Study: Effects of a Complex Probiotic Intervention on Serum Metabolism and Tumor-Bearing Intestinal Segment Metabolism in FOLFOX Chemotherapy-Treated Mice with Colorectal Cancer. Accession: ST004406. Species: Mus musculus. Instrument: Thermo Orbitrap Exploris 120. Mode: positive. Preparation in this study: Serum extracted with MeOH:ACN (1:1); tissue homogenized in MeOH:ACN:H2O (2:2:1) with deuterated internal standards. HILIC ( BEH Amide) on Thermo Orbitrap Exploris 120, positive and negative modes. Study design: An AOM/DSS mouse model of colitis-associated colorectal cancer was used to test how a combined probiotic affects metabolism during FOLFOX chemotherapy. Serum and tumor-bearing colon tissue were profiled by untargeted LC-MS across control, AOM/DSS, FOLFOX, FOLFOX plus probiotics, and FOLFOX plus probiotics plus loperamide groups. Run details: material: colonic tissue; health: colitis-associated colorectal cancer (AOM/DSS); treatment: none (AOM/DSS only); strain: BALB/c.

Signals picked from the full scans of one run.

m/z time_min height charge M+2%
231.120 0.40 2.2e6 - -
410.326 0.40 1.6e6 - -
116.070 0.40 1.4e6 - -
794.589 0.40 1.3e6 - -
254.196 0.40 1.2e6 - -
295.129 0.40 1.1e6 - -
339.253 0.40 9.2e5 - -
793.578 0.40 8.6e5 - -
229.154 0.40 6.8e5 - -
348.192 0.40 6.6e5 - -
247.094 0.40 6.4e5 - -
306.145 0.40 6.3e5 - -
408.311 0.40 6.2e5 - -
366.202 0.40 5.7e5 - -
374.211 0.40 5.2e5 - -
226.165 0.40 4.7e5 - -
503.286 0.40 3.2e5 - -
352.186 0.40 3.1e5 - -
348.262 0.40 2.6e5 - -
605.550 0.40 1.7e5 - -
192.159 0.41 2.9e6 1 -
330.246 0.41 2.6e6 - -
251.106 0.41 2.5e6 - -
378.264 0.41 1.8e6 - -
297.144 0.41 1.7e6 - -
302.305 0.41 1.7e6 - -
406.295 0.41 1.6e6 - -
771.514 0.41 1.5e6 - -
368.261 0.41 1.1e6 - -
787.488 0.41 1.1e6 - -
294.145 0.41 1.1e6 - -
325.216 0.41 1.0e6 1 -
173.092 0.41 8.5e5 - -
380.280 0.41 8.0e5 - -
443.217 0.41 5.4e5 - -
337.237 0.41 4.4e5 - -
826.559 0.41 4.2e5 1 -
74.060 0.41 4.2e5 - -
174.149 0.41 4.0e5 - -
570.458 0.41 2.1e5 - -
452.394 0.41 1.7e5 - -
493.303 0.41 1.7e5 - -
354.264 0.42 2.0e6 - -
375.193 0.42 1.6e6 1 -
810.680 0.42 1.4e6 - -
304.186 0.42 1.3e6 - -
318.282 0.42 1.3e6 - -
263.200 0.42 1.0e6 - -
902.574 0.42 1.0e6 1 -
273.124 0.42 9.2e5 - -
301.216 0.42 9.0e5 - -
784.548 0.42 8.3e5 1 27
253.165 0.42 7.6e5 - -
495.320 0.42 7.6e5 1 -
808.548 0.42 6.7e5 1 -
802.559 0.42 5.6e5 1 -
304.285 0.42 5.6e5 - -
150.055 0.42 5.2e5 - -
780.579 0.42 4.8e5 - -
165.102 0.42 4.6e5 - -
759.566 0.42 4.0e5 - -
812.582 0.42 3.5e5 - -
760.548 0.42 2.8e5 - -
496.421 0.42 2.6e5 - -
320.230 0.42 2.5e5 - -
182.081 0.42 2.3e5 - -
526.431 0.42 2.2e5 - -
810.560 0.42 2.1e5 - -
830.589 0.42 1.8e5 - -
700.572 0.44 2.4e6 1 -
426.321 0.44 1.3e6 1 -
394.259 0.44 1.1e6 - -
288.200 0.44 7.2e5 - -
722.554 0.44 6.5e5 - -
796.587 0.44 6.3e5 - -
403.245 0.44 5.8e5 1 -
424.306 0.44 5.0e5 - -
762.565 0.44 4.6e5 1 -
396.274 0.44 4.4e5 - -
363.253 0.44 4.0e5 - -
738.527 0.44 3.9e5 - -
419.220 0.44 3.4e5 - -
332.163 0.44 3.4e5 - -
357.204 0.44 2.7e5 - -
311.221 0.44 2.2e5 - -
314.207 0.45 2.5e6 1 -
422.290 0.45 1.6e6 1 -
261.126 0.45 1.5e6 - -
246.242 0.45 1.3e6 - -
334.143 0.45 1.1e6 - -
439.320 0.45 1.0e6 1 -
475.258 0.45 7.9e5 - -
399.214 0.45 7.8e5 1 -
286.310 0.45 7.5e5 - -
89.071 0.45 5.8e5 - -
415.188 0.45 5.1e5 - -
361.235 0.45 3.3e5 - -
510.392 0.45 2.9e5 - -
358.242 0.45 2.9e5 - -
170.071 0.45 2.8e5 - -
143.081 0.45 2.7e5 - -
193.097 0.45 2.6e5 - -
214.180 0.45 2.5e5 - -
324.155 0.45 2.3e5 - -
427.299 0.45 2.2e5 - -
559.350 0.46 2.4e6 1 -
482.360 0.46 2.3e6 1 -
459.284 0.46 1.9e6 - -
124.052 0.46 1.7e6 - -
301.119 0.46 1.2e6 - -
279.137 0.46 1.2e6 - -
149.074 0.46 1.0e6 - -
308.160 0.46 8.2e5 - -
89.060 0.46 6.8e5 - -
373.244 0.46 5.3e5 - -
379.201 0.46 4.4e5 - -
80.049 0.46 4.1e5 - -
484.377 0.46 3.9e5 - -
206.066 0.46 3.7e5 - -
313.237 0.46 3.6e5 - -
395.108 0.46 3.4e5 - -
401.283 0.46 3.3e5 - -
224.076 0.46 3.0e5 - -
112.999 0.46 2.3e5 - -
425.305 0.46 2.2e5 - -
282.142 0.46 2.0e5 - -
298.116 0.46 1.8e5 - -
277.104 0.47 2.3e6 - -
173.078 0.47 2.2e6 - -
533.335 0.47 1.9e6 1 -
433.269 0.47 1.9e6 1 -
456.345 0.47 1.8e6 1 9
218.092 0.47 1.3e6 1 -
168.123 0.47 1.0e6 - -
328.321 0.47 7.8e5 - -
344.218 0.47 6.8e5 - -
449.243 0.47 6.1e5 - -
497.322 0.47 2.8e5 - -
597.387 0.47 2.7e5 - -
527.332 0.47 2.5e5 - -
310.310 0.47 2.4e5 - -
582.243 0.47 2.3e5 - -
326.169 0.47 1.8e5 - -
188.082 0.47 1.5e5 - -
130.086 0.48 2.0e6 - -
279.097 0.48 1.6e6 - -
218.211 0.48 1.1e6 - -
102.055 0.48 8.1e5 - -
131.118 0.48 7.9e5 - -
318.148 0.48 7.0e5 - -
107.967 0.48 4.5e5 - -
278.117 0.48 3.4e5 - -
123.940 0.48 3.2e5 - -
187.144 0.48 2.2e5 - -
139.915 0.48 2.1e5 - -
147.055 0.48 2.0e5 - -
102.091 0.48 1.8e5 - -
290.269 0.49 1.7e6 1 -
513.317 0.49 9.1e5 1 -
290.171 0.49 8.5e5 1 -
328.233 0.49 8.4e5 - -
349.208 0.49 8.1e5 - -
305.157 0.49 6.2e5 - -
321.131 0.49 6.1e5 - -
304.150 0.49 4.7e5 - -
286.139 0.49 4.5e5 - -
244.136 0.49 4.1e5 - -
383.255 0.49 3.5e5 - -
418.246 0.49 2.5e5 - -
126.055 0.49 1.8e5 - -
184.003 0.49 1.8e5 - -
328.127 0.49 1.7e5 - -
246.152 0.50 2.9e6 1 -
375.214 0.50 2.7e6 1 -
391.188 0.50 1.7e6 1 8
235.129 0.50 1.7e6 - -
370.259 0.50 1.7e6 1 28
317.211 0.50 1.1e6 1 -
235.107 0.50 5.0e5 - -
129.066 0.50 5.0e5 - -
280.263 0.50 4.7e5 - -
214.155 0.50 3.6e5 - -
206.138 0.50 3.5e5 - -
272.233 0.50 3.3e5 - -
543.327 0.50 2.8e5 - -
217.118 0.50 2.7e5 - -
110.071 0.50 2.7e5 - -
101.071 0.50 2.7e5 - -
351.174 0.50 2.6e5 - -
135.044 0.50 2.5e5 - -
321.169 0.50 2.4e5 - -
296.158 0.50 2.4e5 - -
372.274 0.50 2.1e5 - -
299.200 0.50 1.9e5 - -
312.132 0.50 1.5e5 - -
156.102 0.50 1.5e5 - -
335.221 0.51 2.0e6 1 -
327.201 0.51 1.3e6 - -
380.279 0.51 1.1e6 1 -
298.274 0.51 9.0e5 1 -
149.071 0.51 6.7e5 - -
353.232 0.51 5.6e5 - -
581.239 0.51 5.6e5 - -
352.248 0.51 5.2e5 - -
163.123 0.51 4.2e5 - -
113.071 0.51 4.1e5 - -
365.157 0.51 3.9e5 - -
256.166 0.51 3.6e5 - -
257.149 0.51 3.3e5 - -
155.081 0.51 2.9e5 - -
367.284 0.51 2.8e5 - -
587.209 0.51 2.7e5 - -
349.184 0.51 2.6e5 - -
405.261 0.51 2.5e5 - -
209.165 0.51 2.4e5 - -
359.229 0.51 2.3e5 - -
113.046 0.51 2.1e5 - -
320.269 0.51 1.9e5 - -
122.071 0.51 1.7e5 - -
401.230 0.52 4.5e5 - -
400.307 0.52 3.5e5 - -
386.272 0.52 3.0e5 - -
229.154 0.52 2.7e5 - -
223.056 0.52 2.4e5 - -
405.217 0.52 1.8e5 - -
417.204 0.52 1.8e5 - -
152.070 0.52 1.7e5 - -
108.055 0.54 1.8e6 - -
250.956 0.54 1.0e6 - -
234.982 0.54 8.7e5 - -
462.950 0.54 6.9e5 - -
754.523 0.54 6.8e5 - -
232.136 0.54 6.0e5 - -
698.556 0.54 5.8e5 1 -
178.971 0.54 5.8e5 - -
371.228 0.54 4.8e5 - -
478.924 0.54 4.6e5 - -
337.085 0.54 4.3e5 - -
162.998 0.54 4.2e5 - -
409.183 0.54 3.8e5 - -
334.197 0.54 3.6e5 - -
364.187 0.54 3.6e5 - -
446.976 0.54 3.6e5 - -
714.552 0.54 3.3e5 - -
296.135 0.54 3.2e5 - -
266.930 0.54 3.0e5 - -
416.285 0.54 2.9e5 - -
168.954 0.54 2.9e5 - -
184.928 0.54 2.6e5 - -
518.324 0.54 2.4e5 - -
393.207 0.54 2.3e5 - -
396.921 0.54 2.3e5 - -
194.945 0.54 2.2e5 - -
362.174 0.54 2.0e5 - -
296.099 0.54 1.9e5 - -
310.274 0.54 1.7e5 - -
466.293 0.54 1.6e5 - -
353.117 0.54 1.5e5 - -
242.284 0.55 2.5e6 - -
90.055 0.55 2.4e6 - -
310.140 0.55 1.0e6 - -
231.134 0.55 7.8e5 - -
360.256 0.55 6.2e5 - -
276.155 0.55 5.2e5 - -
115.050 0.55 4.0e5 - -
492.309 0.55 3.8e5 - -
70.029 0.55 3.2e5 - -
104.992 0.55 2.8e5 - -
368.181 0.55 2.4e5 - -
124.024 0.55 2.3e5 - -
70.065 0.55 1.6e5 - -
239.034 0.55 1.6e5 - -
165.051 0.56 1.5e6 1 18
426.321 0.56 1.4e6 - -
438.285 0.56 1.2e6 - -
330.202 0.56 9.4e5 - -
292.132 0.56 8.5e5 - -
246.145 0.56 8.1e5 - -
140.002 0.56 7.2e5 - -
117.102 0.56 6.0e5 - -
410.254 0.56 5.8e5 - -
128.143 0.56 3.8e5 - -
87.055 0.56 3.7e5 - -
85.076 0.56 3.1e5 - -
142.035 0.56 2.3e5 - -
127.086 0.56 2.2e5 - -
159.076 0.56 1.8e5 - -
175.050 0.56 1.6e5 - -
162.066 0.56 1.6e5 - -
884.614 0.57 2.8e6 - -
850.668 0.57 2.5e6 - -
260.160 0.57 1.6e6 1 -
181.028 0.57 7.7e5 - -
453.210 0.57 4.2e5 - -
183.061 0.57 3.9e5 - -
199.999 0.57 1.9e5 - -
804.590 0.58 2.3e6 - -
800.557 0.58 1.6e6 - -
88.401 0.58 1.6e6 - -
872.554 0.58 1.3e6 - -
92.510 0.58 1.2e6 - -
836.522 0.58 1.0e6 - -
497.235 0.58 8.3e5 - -
93.069 0.58 6.3e5 - -
153.066 0.58 2.5e5 - -
200.997 0.58 2.1e5 - -
520.332 0.59 2.4e6 1 -
764.558 0.59 2.3e6 1 -
89.955 0.59 2.2e6 - -
762.542 0.59 1.9e6 1 -
221.113 0.59 1.9e6 - -
90.290 0.59 1.9e6 - -
83.394 0.59 1.6e6 - -
541.262 0.59 1.0e6 - -
846.538 0.59 1.0e6 1 -
93.182 0.59 9.3e5 - -
86.285 0.59 8.6e5 - -
83.506 0.59 8.3e5 - -
842.662 0.59 7.4e5 - -
88.514 0.59 5.9e5 - -
86.396 0.59 4.3e5 - -
203.102 0.59 4.2e5 - -
345.212 0.59 3.4e5 - -
738.542 0.60 2.5e6 1 -
83.170 0.60 2.1e6 - -
89.731 0.60 2.0e6 - -
828.550 0.60 1.7e6 1 -
85.399 0.60 1.5e6 - -
844.524 0.60 1.3e6 - -
83.618 0.60 1.2e6 - -
83.282 0.60 8.8e5 - -
812.524 0.60 7.4e5 - -
85.511 0.60 7.1e5 - -
736.526 0.60 6.2e5 - -
173.092 0.60 6.0e5 - -
83.730 0.60 5.6e5 - -
195.644 0.60 3.6e5 - -
88.510 0.60 3.4e5 - -
80.503 0.61 2.5e6 - -
740.557 0.61 1.8e6 1 -
87.624 0.61 1.6e6 - -
84.621 0.61 1.5e6 - -
564.358 0.61 1.4e6 - -
722.512 0.61 1.3e6 1 -
800.612 0.61 1.1e6 1 -
80.615 0.61 1.0e6 - -
710.511 0.61 5.9e5 - -
88.062 0.61 4.9e5 - -
90.403 0.61 4.5e5 - -
816.549 0.61 4.1e5 - -
154.086 0.61 3.3e5 - -
181.097 0.61 2.4e5 - -
87.512 0.62 2.3e6 - -
87.288 0.62 1.9e6 - -
82.957 0.62 1.8e6 - -
824.554 0.62 1.5e6 1 -
85.395 0.62 1.5e6 - -
778.534 0.62 1.1e6 1 -
370.258 0.62 8.4e5 - -
83.068 0.62 8.1e5 - -
85.507 0.62 6.9e5 - -
87.736 0.62 6.9e5 - -
82.733 0.62 5.9e5 - -
585.287 0.62 5.2e5 - -
714.542 0.62 4.6e5 - -
696.495 0.62 3.7e5 - -
85.171 0.62 3.6e5 - -
80.727 0.62 2.9e5 - -
82.844 0.62 2.6e5 - -
796.524 0.64 2.5e6 1 -
730.573 0.64 1.6e6 1 -
84.733 0.64 1.1e6 - -
184.073 0.64 9.4e5 - -
84.062 0.64 7.2e5 - -
84.947 0.64 5.6e5 - -
302.305 0.64 3.6e5 - -
78.061 0.64 2.6e5 - -
79.953 0.64 2.5e5 - -
189.644 0.64 2.4e5 - -
80.951 0.64 1.9e5 - -
370.367 0.65 2.7e6 1 -
414.336 0.65 2.2e6 1 -
770.509 0.65 1.4e6 1 -
738.506 0.65 9.3e5 1 -
608.383 0.65 7.8e5 - -
269.160 0.65 6.9e5 - -
762.501 0.65 6.0e5 - -
79.842 0.65 5.8e5 - -
82.953 0.65 5.1e5 - -
698.511 0.65 4.9e5 1 -
688.525 0.65 4.6e5 1 -
82.281 0.65 4.4e5 - -
629.314 0.65 3.6e5 - -
80.066 0.65 3.3e5 - -
82.392 0.65 2.5e5 - -
81.507 0.66 2.1e6 - -
390.336 0.66 1.9e6 - -
674.511 0.66 1.9e6 1 -
690.543 0.66 1.3e6 1 -
392.352 0.66 7.4e5 - -
